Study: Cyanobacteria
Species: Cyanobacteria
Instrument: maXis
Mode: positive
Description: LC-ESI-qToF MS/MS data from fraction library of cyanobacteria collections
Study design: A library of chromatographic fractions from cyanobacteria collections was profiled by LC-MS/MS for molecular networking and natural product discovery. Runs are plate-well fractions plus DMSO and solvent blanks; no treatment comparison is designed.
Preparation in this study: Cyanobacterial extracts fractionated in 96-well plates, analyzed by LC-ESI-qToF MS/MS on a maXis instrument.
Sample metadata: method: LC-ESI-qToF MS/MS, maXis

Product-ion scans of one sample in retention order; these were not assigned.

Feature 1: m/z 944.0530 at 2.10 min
mz,intensity
849.259,100
135.055,89
876.692,82
616.760,75
904.818,72
852.905,70
856.531,70
598.417,67

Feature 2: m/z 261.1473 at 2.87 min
mz,intensity
259.116,100
138.982,90
258.246,66
137.022,57
165.132,55
140.041,53
183.098,52
130.085,47
202.209,47
213.915,47
259.157,47
201.059,46
202.032,46
228.008,46
259.087,46
226.991,45
235.969,45
241.093,43
179.955,42
182.073,42
178.955,41
219.096,40

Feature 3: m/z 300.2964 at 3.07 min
mz,intensity
141.150,100
166.946,95
140.141,93
263.732,88
224.094,83
230.100,79
113.901,76
223.090,74
200.999,71
229.088,70
278.945,67
148.069,66
219.103,66
167.044,63
176.969,62
60.906,60
182.084,60
261.100,60
221.225,59
235.174,59
298.303,59
171.119,58

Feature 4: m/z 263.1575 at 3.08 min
mz,intensity
200.097,100
183.095,38
101.003,26
241.096,24
191.092,18
261.130,17
140.039,16
261.186,16
164.096,13
117.006,12
174.960,12
182.992,12
209.105,12
166.940,12
111.066,12
182.086,11
120.985,11
121.102,11
158.050,11
209.076,11
179.048,10
140.140,10

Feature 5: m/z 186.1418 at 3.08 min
mz,intensity
163.115,100
127.093,73
145.104,71
181.126,24
99.062,22
128.094,13
135.083,13
164.116,13
166.991,8
182.126,8
115.056,7
165.115,7
147.098,6
146.111,6
143.001,6
103.054,5
117.073,5
76.959,5
126.100,5
159.060,5
168.125,5
143.051,5

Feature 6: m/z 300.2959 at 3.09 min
mz,intensity
140.142,100
221.097,83
279.084,83
209.147,79
230.099,77
223.090,70
225.107,65
237.113,64
194.944,59
235.006,56
298.176,55
95.080,54
226.104,53
283.093,51
263.136,50
220.081,50
280.080,50
295.711,50
158.053,49
177.043,49
228.240,49
257.105,49

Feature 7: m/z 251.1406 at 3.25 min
mz,intensity
249.145,100
232.144,60
249.108,59
123.088,55
213.095,49
168.986,45
205.126,45
121.038,42
164.981,42
116.961,40
145.093,40
180.925,40
105.066,39
148.986,39
201.042,39
207.026,39
209.093,39
196.055,37
217.086,36
151.112,36
183.030,36
155.077,34

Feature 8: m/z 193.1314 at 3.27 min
mz,intensity
127.092,100
158.050,97
116.007,73
167.062,64
121.067,56
183.111,55
142.053,53
161.050,53
161.099,53
131.090,52
133.101,49
191.111,48
131.030,47
149.044,47
158.983,47
122.034,46
139.035,46
181.059,46
98.944,45
114.946,45
123.077,45
169.079,45

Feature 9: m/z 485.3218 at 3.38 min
mz,intensity
470.291,100
413.268,55
259.142,31
409.194,31
443.264,30
430.298,29
260.127,28
351.123,27
483.168,26
446.071,26
450.310,25
207.880,25
360.720,25
416.152,24
436.194,24
471.296,24
335.820,23
413.404,23
321.389,22
416.875,22
447.195,22
315.206,21

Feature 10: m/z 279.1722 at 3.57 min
mz,intensity
203.103,100
204.109,15
221.116,12
277.135,11
185.096,11
172.959,10
173.051,8
222.117,8
123.057,8
183.119,8
192.935,7
218.131,7
161.113,7
175.110,7
214.046,7
100.077,6
141.063,6
191.082,6

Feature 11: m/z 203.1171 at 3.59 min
mz,intensity
127.007,100
135.060,79
178.022,69
129.890,66
57.074,62
152.112,60
123.042,58
181.094,57
155.971,54
124.003,53
187.110,52
131.106,51
164.070,51
185.042,51
106.039,49
130.078,49
142.970,49
150.062,48
201.074,48
117.912,47
145.100,47
101.964,46

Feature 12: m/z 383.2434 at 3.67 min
mz,intensity
203.104,100
221.114,18
204.106,14
381.184,4
211.104,3
222.122,3
330.693,3
163.069,2
246.147,2
130.951,2
159.118,2
367.172,2
183.082,2
57.899,2
194.076,2
179.040,2
234.129,2
244.135,2
297.978,2
249.117,2
167.808,2
273.100,2

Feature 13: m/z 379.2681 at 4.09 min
mz,intensity
377.229,100
377.192,60
193.785,30
174.095,26
226.883,26
131.084,26
319.130,26
376.012,26
145.027,25
177.131,24
293.093,23
362.182,23
295.141,23
267.103,22
376.900,22
171.106,21
283.067,21
311.090,21
347.181,21
165.119,21
291.154,21
215.102,20

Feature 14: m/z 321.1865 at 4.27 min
mz,intensity
223.132,100
263.124,86
219.090,85
319.193,80
319.154,59
144.093,55
151.105,55
234.083,54
245.152,54
280.087,54
189.070,53
235.122,53
236.137,51
191.140,49
127.110,47
209.159,46
254.060,46
275.155,46
273.181,45
274.195,45
283.136,45
301.085,45

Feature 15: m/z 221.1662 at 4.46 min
mz,intensity
161.131,100
109.061,46
119.021,45
197.977,43
123.116,42
137.078,41
151.079,40
113.967,39
162.143,37
177.124,37
219.099,37
152.951,37
107.050,36
122.049,36
156.977,36
181.081,36
210.122,36
109.103,35
125.096,35
140.084,35
154.078,34
219.149,34

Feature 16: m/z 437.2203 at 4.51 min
mz,intensity
435.233,100
419.302,97
434.225,74
357.119,72
288.926,69
218.160,68
291.197,66
269.879,64
159.081,62
135.055,61
306.831,61
358.109,61
370.872,61
199.096,59
382.932,59
323.196,58
393.255,58
261.129,54
226.994,53
137.089,51
297.157,51
329.102,51

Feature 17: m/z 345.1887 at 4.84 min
mz,intensity
343.186,100
325.255,86
343.264,65
303.140,47
107.047,45
187.114,42
294.908,38
149.054,37
214.102,37
137.129,34
318.171,34
343.136,34
150.102,34
231.108,34
253.081,34
260.133,34
311.107,34
327.260,34
180.982,33
171.109,32
177.091,32
157.069,31

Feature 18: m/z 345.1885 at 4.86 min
mz,intensity
325.248,100
343.263,94
343.189,64
269.124,61
230.081,57
247.915,55
320.901,55
109.102,50
297.177,50
181.132,48
327.250,46
149.069,45
165.180,45
215.148,45
231.768,45
140.968,43
179.067,43
195.866,43
229.052,42
229.119,42
232.141,42
285.139,42

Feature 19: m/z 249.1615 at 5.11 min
mz,intensity
135.052,100
247.169,97
247.129,91
194.141,60
206.148,46
186.083,44
137.096,42
145.103,41
221.147,41
146.049,36
173.093,35
215.102,35
121.064,34
190.936,33
192.148,33
213.139,33
119.084,33
160.094,33
209.931,33
219.140,33
180.987,32
183.030,32

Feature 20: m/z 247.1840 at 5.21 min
mz,intensity
135.052,100
177.089,85
219.173,73
221.150,66
205.122,55
212.141,52
206.121,45
137.061,40
176.122,34
215.009,34
178.092,34
192.115,34
194.136,31
140.144,31
230.159,30
203.107,29
166.216,27
165.095,26
97.064,25
187.231,25
238.117,25
208.941,24

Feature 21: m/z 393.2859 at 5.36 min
mz,intensity
391.204,100
165.096,59
347.189,58
258.118,54
350.817,54
373.695,53
345.991,51
355.665,50
318.185,48
148.043,47
367.198,47
132.986,46
346.209,45
151.117,44
279.199,44
299.257,44
347.844,44
360.270,44
217.015,42
332.073,42
205.111,41
307.951,41

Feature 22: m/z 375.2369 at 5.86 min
mz,intensity
289.175,100
373.198,74
319.831,53
353.753,45
325.117,42
333.115,41
251.125,39
289.989,37
279.198,36
265.207,35
291.202,35
363.880,35
330.298,34
329.677,33
338.099,33
163.044,32
264.239,32
287.875,32
109.068,31
162.092,31
219.998,31
373.272,31

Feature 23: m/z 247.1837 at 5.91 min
mz,intensity
221.148,100
203.138,80
212.143,63
135.051,62
194.134,37
187.146,28
183.087,25
134.986,22
153.027,22
229.152,20
185.128,20
184.103,20
147.114,19
212.091,19
222.145,19
163.107,19
229.037,19
229.097,19
107.083,18
135.118,18
109.026,17
207.132,17

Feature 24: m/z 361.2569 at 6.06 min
mz,intensity
359.219,100
343.226,26
275.158,23
330.010,21
315.193,21
184.174,18
307.219,18
343.261,18
227.144,18
235.127,17
235.150,17
287.133,17
301.144,17
160.124,17
262.141,17
342.259,17
177.088,16
209.139,16
316.194,16
340.156,16
226.946,16
242.108,16

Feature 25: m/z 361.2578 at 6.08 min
mz,intensity
359.217,100
275.164,18
158.961,17
281.151,16
226.950,16
274.184,14
343.132,13
186.852,12
263.161,12
291.160,12
218.122,11
257.115,11
273.037,11
147.078,11
234.154,11
343.224,11
344.227,10
245.090,10
259.126,10
323.240,10
337.880,10
195.944,10

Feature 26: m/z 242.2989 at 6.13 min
mz,intensity
230.108,100
143.108,92
218.016,81
220.114,75
195.136,70
218.119,69
163.097,67
234.093,67
180.110,64
225.076,64
181.121,58
206.122,58
113.058,56
185.102,56

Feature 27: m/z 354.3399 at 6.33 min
mz,intensity
331.302,100
332.304,22
313.290,21
295.284,20
349.310,19
314.292,11
333.305,8
111.061,8
113.075,7
129.074,6
296.282,6
350.254,5
141.112,5
322.092,5
350.316,5
114.081,4
206.188,4
238.944,4
237.104,4
318.160,4
271.244,4
323.393,4

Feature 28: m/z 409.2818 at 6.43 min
mz,intensity
279.158,100
371.160,42
280.159,37
281.171,36
381.077,24
368.031,24
407.173,23
324.911,22
231.130,22
255.936,22
281.141,22
340.255,22
166.052,21
235.135,21
251.163,21
362.034,21
142.024,21
243.942,21
261.310,21
307.243,21
406.276,21
191.082,20

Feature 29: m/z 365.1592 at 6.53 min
mz,intensity
363.247,100
362.235,25
363.187,25
115.057,23
158.962,22
226.953,21
247.044,21
299.085,21
121.093,20
211.029,19
233.079,19
363.155,19
234.156,18
341.375,18
226.915,18
142.076,17
221.116,17
308.241,17
283.210,17
289.143,17
304.101,17
320.914,16

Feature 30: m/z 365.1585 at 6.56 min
mz,intensity
363.251,100
172.118,13
327.200,12
331.305,11
189.158,10
363.300,10
185.031,10
307.138,10
362.257,10
323.712,9
204.146,9
204.166,9
107.083,9
279.025,9
159.960,9
362.226,9
289.132,9
275.218,8
350.262,8
167.071,8
208.104,8
173.012,7

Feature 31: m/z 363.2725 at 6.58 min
mz,intensity
361.234,100
235.162,11
217.100,9
137.094,8
95.087,8
297.199,7
283.083,7
339.121,7
243.180,7
334.177,7
261.094,7
268.932,7
305.087,7
258.880,7
287.193,7
335.109,7
251.158,6
277.173,6
308.064,6
215.032,6
235.134,6
269.193,6

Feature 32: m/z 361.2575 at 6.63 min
mz,intensity
359.222,100
341.257,94
261.152,61
131.092,59
179.115,58
226.958,55
189.131,53
234.174,53
135.055,52
177.056,52
351.291,49
149.137,48
260.098,48
137.131,46
341.298,45
354.652,45
147.080,44
295.130,44
317.220,44
220.170,43
261.178,43
263.166,43

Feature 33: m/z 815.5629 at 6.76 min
mz,intensity
811.469,100
226.954,96
813.465,67
191.069,66
655.180,66
303.158,63
812.478,63
265.179,60
778.049,60
524.756,58
128.953,56
329.207,56
688.024,56
760.242,55
579.269,54
709.765,54
729.235,54
812.441,54
159.116,53
356.150,53
652.463,53
735.640,53

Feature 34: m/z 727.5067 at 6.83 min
mz,intensity
183.068,100
226.949,92
500.725,87
519.937,86
691.687,82
120.985,77
412.885,72
615.293,72
372.891,68
469.267,68
200.145,66
385.243,66
207.140,65
362.925,65
91.056,62
569.247,62
665.253,61
725.505,61
221.145,59
309.168,59
391.209,59
641.364,59

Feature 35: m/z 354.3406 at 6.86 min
mz,intensity
331.302,100
313.291,30
332.303,25
349.313,17
295.283,15
314.294,11
333.301,11
131.088,9
113.078,9
315.286,8
111.060,6
147.080,6
153.157,6
146.105,5
185.031,4
161.108,4
285.257,4
113.061,4
336.221,4
339.235,4
151.039,4
216.145,4

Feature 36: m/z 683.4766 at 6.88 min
mz,intensity
229.200,100
387.150,90
165.099,88
601.225,87
361.220,83
397.208,80
517.223,77
251.103,75
370.290,75
471.196,75
456.132,73
621.793,70
491.214,68
477.303,67
501.229,67
512.039,67
611.148,65
319.224,63
329.171,63
635.285,63
663.397,62
375.209,60

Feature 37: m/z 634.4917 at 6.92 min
mz,intensity
301.135,100
227.117,81
219.025,74
279.222,74
247.207,71
151.073,68
158.964,67
360.237,65
223.960,61
229.113,58
298.920,58
502.108,58
140.107,57
484.812,57
618.299,57
226.949,56
221.128,53
373.088,53
380.276,53
175.149,51
587.889,51
632.294,51

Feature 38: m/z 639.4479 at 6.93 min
mz,intensity
636.455,100
303.189,50
586.799,46
387.201,46
243.948,45
486.404,40
492.207,39
637.329,38
277.184,38
456.022,38
484.256,38
305.161,37
270.311,36
287.160,36
312.988,36
568.825,36
457.175,35
301.141,34
359.150,34
64.960,33
145.977,33
361.235,33

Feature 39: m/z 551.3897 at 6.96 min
mz,intensity
264.929,100
262.253,64
156.080,63
143.089,60
507.290,60
519.330,57
247.107,56
435.018,56
340.887,54
383.158,54
127.038,53
140.076,53
481.845,51
220.932,50
261.027,50
466.246,50
503.250,50
171.062,49
502.067,49
465.235,38

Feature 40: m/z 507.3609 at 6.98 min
mz,intensity
421.223,100
453.780,75
188.152,69
469.349,65
365.050,62
418.254,59
473.024,58
475.301,58
403.321,56
504.295,56
505.248,56
238.000,55
377.224,51
265.139,49
371.161,37

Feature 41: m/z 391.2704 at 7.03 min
mz,intensity
359.277,100
368.288,83
223.065,72
387.257,64
359.780,57
335.175,54
288.167,53
209.009,50
373.237,49
123.991,47
327.012,45
223.127,43
236.162,43
164.943,42
364.318,42
389.264,42
144.079,41
301.183,41
267.160,40
187.068,39
289.162,38
291.191,38

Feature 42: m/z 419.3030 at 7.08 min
mz,intensity
285.119,100
307.190,76
360.187,76
417.255,69
378.214,65
407.717,63
153.066,61
417.237,57
261.103,54
157.875,53
228.050,53
323.214,53
161.100,52
293.283,52
275.116,49
191.145,48
206.110,47
375.166,47
376.250,47
255.073,45
279.178,45
339.190,45

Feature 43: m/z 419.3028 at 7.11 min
mz,intensity
168.101,100
235.088,100
376.168,98
417.771,94
260.133,92
203.098,87
319.201,87
233.106,85
276.937,85
329.141,83
342.184,83
189.010,81
403.216,81
228.077,79
333.180,79
155.069,77
205.083,77
253.144,77
161.095,75
207.117,75
385.287,75
217.053,74

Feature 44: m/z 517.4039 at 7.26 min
mz,intensity
315.191,100
226.955,94
417.139,89
392.226,87
165.127,82
475.010,80
217.121,75
205.115,73
346.669,73
393.145,73
346.258,70
196.094,69
288.923,69
352.176,66
458.942,66
507.510,63
219.061,62
221.157,62
403.849,62
262.115,61
355.200,61
359.765,61

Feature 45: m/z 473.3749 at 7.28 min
mz,intensity
451.142,100
207.915,75
279.191,74
470.781,70
257.156,68
411.278,67
447.068,67
432.226,64
448.268,64
288.202,62
471.263,62
140.959,61
380.229,61
354.173,59
373.222,59
403.256,59
455.380,59
194.992,58
349.275,58
450.285,58
471.205,58
217.984,57

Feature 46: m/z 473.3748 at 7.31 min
mz,intensity
372.138,100
408.248,82
437.179,77
144.076,74
161.932,72
361.234,72
167.038,71
280.270,71
399.254,69
415.223,68
165.119,63
207.146,63
383.278,63
419.810,63
470.308,63
360.875,62
471.290,62
229.070,60
200.951,58
244.047,58
300.022,58
373.726,58

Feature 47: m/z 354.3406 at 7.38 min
mz,intensity
331.302,100
313.291,33
349.315,19
332.306,19
131.089,9
295.285,9
314.295,8
333.308,6
113.078,5
129.069,5
111.115,5
111.060,4
296.285,4
351.314,4
262.218,3
97.049,3
311.293,3
147.086,3
107.055,3
323.079,3
321.357,3
169.163,3

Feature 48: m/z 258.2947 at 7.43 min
mz,intensity
139.987,100
256.260,90
180.986,81
250.164,79
192.121,76
128.973,75
189.167,72
184.071,70
149.066,69
252.103,69
167.056,66
246.053,66
173.979,63
141.984,61
189.975,61
156.107,60
240.268,60
164.110,58
111.076,55
194.134,55
133.053,54
149.044,54

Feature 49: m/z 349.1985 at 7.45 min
mz,intensity
331.300,100
332.305,37
305.210,30
314.296,28
313.290,26
347.245,24
295.277,20
171.077,19
247.138,18
263.163,16
153.159,15
141.129,14
133.032,13
215.101,13
142.955,13
347.187,13
267.172,13
131.083,12
270.312,12
175.149,12
249.779,12
287.156,12

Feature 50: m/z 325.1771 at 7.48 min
mz,intensity
323.198,100
237.144,47
296.235,47
137.052,46
215.134,46
310.261,46
219.037,44
251.112,44
204.143,43
239.168,43
119.082,42
179.181,42
253.150,42
309.260,42
165.126,40
241.148,40
91.054,39
103.076,39
261.174,39
277.212,39
299.243,38
183.081,37

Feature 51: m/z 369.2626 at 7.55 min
mz,intensity
367.263,100
350.272,32
277.270,28
216.099,26
243.097,24
359.758,20
182.138,20
200.963,20
290.146,20
329.963,20
327.023,19
336.660,19
359.297,19
363.976,19
366.147,19
285.244,18
119.977,18
324.006,18
330.199,18
348.213,18
358.166,17
207.001,17

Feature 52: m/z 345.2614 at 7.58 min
mz,intensity
343.224,100
327.271,47
313.718,34
256.166,33
223.131,31
324.702,30
301.169,29
260.941,28
167.087,26
265.082,26
107.963,26
309.054,26
287.130,24
165.084,23
256.928,23
277.158,22
203.099,22

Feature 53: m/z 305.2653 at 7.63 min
mz,intensity
259.207,100
135.115,85
149.132,78
163.147,68
121.101,67
147.117,43
241.194,39
133.101,38
263.198,26
185.132,26
239.118,26
187.146,24
223.122,23
107.085,23
173.132,23
175.148,21
189.131,20
139.111,20
119.084,18
163.111,18
105.070,18
159.118,17

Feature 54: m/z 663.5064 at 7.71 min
mz,intensity
345.235,100
341.148,50
247.949,45
414.266,42
181.121,39
282.099,39
601.201,39
295.161,38
175.089,37
465.219,37
499.346,37
660.586,37
319.234,36
388.090,36
362.249,35
469.211,35
244.144,35
341.220,35
369.223,35
138.007,34
218.905,34
312.098,34

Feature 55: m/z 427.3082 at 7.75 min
mz,intensity
226.955,100
288.923,62
425.213,40
220.935,27
158.967,27
406.308,25
270.998,24
359.277,24
361.257,22
363.030,22
403.266,22
253.122,21
129.070,21
291.190,21
158.940,20
166.087,20
313.276,20
330.309,20
357.175,20
369.272,20
377.989,20
163.069,19

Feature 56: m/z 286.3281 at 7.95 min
mz,intensity
284.299,100
284.330,51
241.186,31
279.715,30
280.894,29
155.087,28
243.150,26
265.010,25
272.157,25
251.132,24
263.131,24
217.787,23
178.974,22
181.175,22
233.128,22
259.056,22
155.177,22
242.254,21
225.213,21
263.160,20
268.289,19
220.937,16

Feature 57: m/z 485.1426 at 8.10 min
mz,intensity
482.824,100
451.253,64
224.070,57
368.782,56
228.270,51
221.154,47
471.386,47
226.958,46
293.286,46
466.344,46
293.065,45
374.219,45
481.518,45
151.115,44
185.009,44
285.008,43
301.210,43
309.235,43
313.270,43
433.301,42
437.292,42
194.068,41

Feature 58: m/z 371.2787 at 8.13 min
mz,intensity
368.285,100
368.782,59
369.278,52
369.253,48
119.089,44
363.125,43
331.044,42
360.792,41
326.267,40
359.274,38
203.130,37
227.021,37
301.201,37
263.173,36
361.269,36
114.953,35
353.196,35
131.088,34
273.188,34
326.749,34
336.758,34
350.273,34

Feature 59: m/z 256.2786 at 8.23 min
mz,intensity
218.890,100
229.129,93
194.134,86
111.114,79
218.251,76
179.075,71
204.926,71
186.192,69
231.063,69
177.136,67
185.983,67
135.048,66
130.123,64
139.988,64
171.898,62
178.994,60

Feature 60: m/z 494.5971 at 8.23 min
mz,intensity
288.935,100
405.290,64
191.167,63
220.932,54
241.888,54
195.128,52
226.967,51
203.922,48
297.068,46
216.977,45
382.258,45
221.113,44
362.932,44
296.088,41
156.986,40
309.140,40
402.206,40
226.946,38

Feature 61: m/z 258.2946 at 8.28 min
mz,intensity
256.262,100
256.297,17
178.987,16
186.950,14
217.150,14
157.104,12
235.163,12
131.086,11
238.206,11
159.996,10
215.038,10
98.106,10
130.069,10
132.966,9
221.143,9
250.161,9
212.144,9
256.226,9
164.910,9
217.071,9
221.223,9
176.149,9

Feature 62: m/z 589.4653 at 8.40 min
mz,intensity
426.303,100
175.131,96
158.964,93
383.782,93
525.900,93
364.686,89
461.278,87
526.348,87
359.240,85
532.778,83
533.254,83
556.343,83
207.207,81
285.173,81
234.150,80
348.205,80
371.149,80
429.655,80
275.182,76
428.245,76
432.846,76
303.185,74

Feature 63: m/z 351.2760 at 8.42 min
mz,intensity
331.302,100
313.289,48
349.319,22
349.238,10
334.679,10
195.215,9
245.240,9
295.280,9
131.088,9
99.064,8
169.200,8
332.308,8
230.066,8
97.049,8
141.110,8
209.217,8
101.040,7
326.217,7
329.395,7
349.116,7
121.065,6
309.253,6
